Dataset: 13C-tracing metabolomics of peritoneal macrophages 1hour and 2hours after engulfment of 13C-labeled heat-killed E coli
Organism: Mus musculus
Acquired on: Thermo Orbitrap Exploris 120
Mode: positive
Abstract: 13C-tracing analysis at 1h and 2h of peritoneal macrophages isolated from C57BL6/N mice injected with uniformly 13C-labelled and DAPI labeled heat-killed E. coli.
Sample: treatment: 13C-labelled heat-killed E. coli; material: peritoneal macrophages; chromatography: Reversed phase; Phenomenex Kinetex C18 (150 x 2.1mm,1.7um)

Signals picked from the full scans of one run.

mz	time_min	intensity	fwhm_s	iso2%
99.092	2.61	1.4e5	3	-
397.201	2.61	9.0e4	2	-
427.390	2.61	7.4e4	4	-
320.864	2.61	5.5e4	16	-
411.180	2.61	5.1e4	2	-
137.082	2.61	4.7e4	3	-
468.390	2.62	7.0e5	2	-
90.977	2.62	6.8e5	31	-
473.345	2.62	1.8e5	2	-
492.364	2.62	1.5e5	7	-
83.061	2.62	1.1e6	3	-
110.071	2.62	3.9e5	3	-
97.076	2.62	3.1e5	3	-
140.082	2.62	2.3e5	3	-
362.926	2.62	1.7e5	32	-
101.035	2.62	1.7e5	3	-
122.071	2.62	1.6e5	3	-
444.405	2.62	1.2e5	3	-
424.363	2.63	6.7e5	2	-
429.319	2.63	3.0e5	2	-
470.351	2.63	1.6e5	6	-
314.269	2.63	1.5e5	2	-
196.156	2.63	9.7e4	13	-
220.156	2.63	6.1e4	7	-
166.097	2.63	5.6e4	11	-
233.151	2.63	5.2e4	17	-
380.337	2.63	5.8e5	2	-
385.293	2.63	3.5e5	2	-
363.310	2.63	1.7e5	2	-
309.326	2.63	7.2e4	10	-
409.293	2.63	5.7e4	1	-
126.103	2.64	7.1e5	3	-
128.118	2.64	6.1e5	3	-
153.114	2.64	5.0e5	4	-
87.092	2.64	4.5e5	3	-
112.087	2.64	4.5e5	3	-
111.092	2.64	3.8e5	4	-
151.098	2.64	2.6e5	5	-
140.118	2.64	1.7e5	4	-
113.108	2.64	1.7e5	4	-
152.118	2.64	1.5e5	4	-
194.140	2.64	1.5e5	5	-
179.129	2.64	1.3e5	6	-
131.082	2.64	9.2e4	3	-
222.171	2.64	5.5e4	9	-
235.167	2.64	4.9e4	3	-
242.848	2.64	4.6e4	22	-
336.311	2.64	5.1e5	2	-
341.266	2.64	4.8e5	2	-
319.284	2.64	2.7e5	2	-
311.164	2.64	1.6e5	3	-
448.337	2.64	9.1e4	2	-
374.303	2.65	2.6e5	2	-
352.321	2.65	2.3e5	2	-
850.555	2.65	9.1e4	39	-
450.815	2.65	6.7e4	2	-
110.522	2.65	1.5e5	4	-
280.263	2.65	8.5e4	4	-
316.848	2.65	5.1e4	23	-
527.435	2.66	1.2e5	8	-
401.090	2.66	8.0e4	4	-
479.106	2.66	5.9e4	4	-
297.240	2.66	2.4e5	2	-
343.131	2.67	4.0e5	5	-
110.522	2.67	1.5e5	2	-
411.119	2.67	1.0e5	5	-
300.290	2.67	9.3e4	2	-
487.361	2.67	1.3e5	8	-
482.405	2.68	4.8e5	8	-
518.322	2.68	3.4e5	7	-
123.079	2.68	1.6e5	3	-
763.603	2.68	7.9e4	38	-
407.277	2.68	6.8e4	3	-
107.061	2.68	5.4e4	4	-
175.098	2.68	5.0e4	5	-
496.340	2.68	8.3e5	6	-
787.605	2.68	7.8e5	55	-
830.570	2.68	2.6e5	18	23
443.334	2.68	1.6e5	9	-
852.551	2.68	1.2e5	9	-
764.523	2.68	9.6e4	9	-
87.401	2.68	7.2e4	55	-
876.571	2.68	6.4e4	51	-
112.520	2.68	6.4e4	5	-
770.565	2.68	4.7e4	12	-
438.379	2.69	3.3e5	9	-
851.558	2.69	5.4e4	36	-
837.678	2.69	5.1e4	18	-
703.540	2.69	4.7e4	10	-
124.087	2.70	9.9e5	3	-
83.061	2.70	9.5e5	3	-
101.071	2.70	3.2e5	3	-
587.424	2.70	5.0e4	2	-
570.458	2.71	2.6e5	8	-
526.432	2.71	3.9e5	8	-
444.338	2.71	4.8e4	8	-
99.014	2.72	4.7e4	6	-
702.537	2.72	9.0e4	2	-
565.411	2.72	6.4e4	2	-
85.076	2.73	9.7e5	1	-
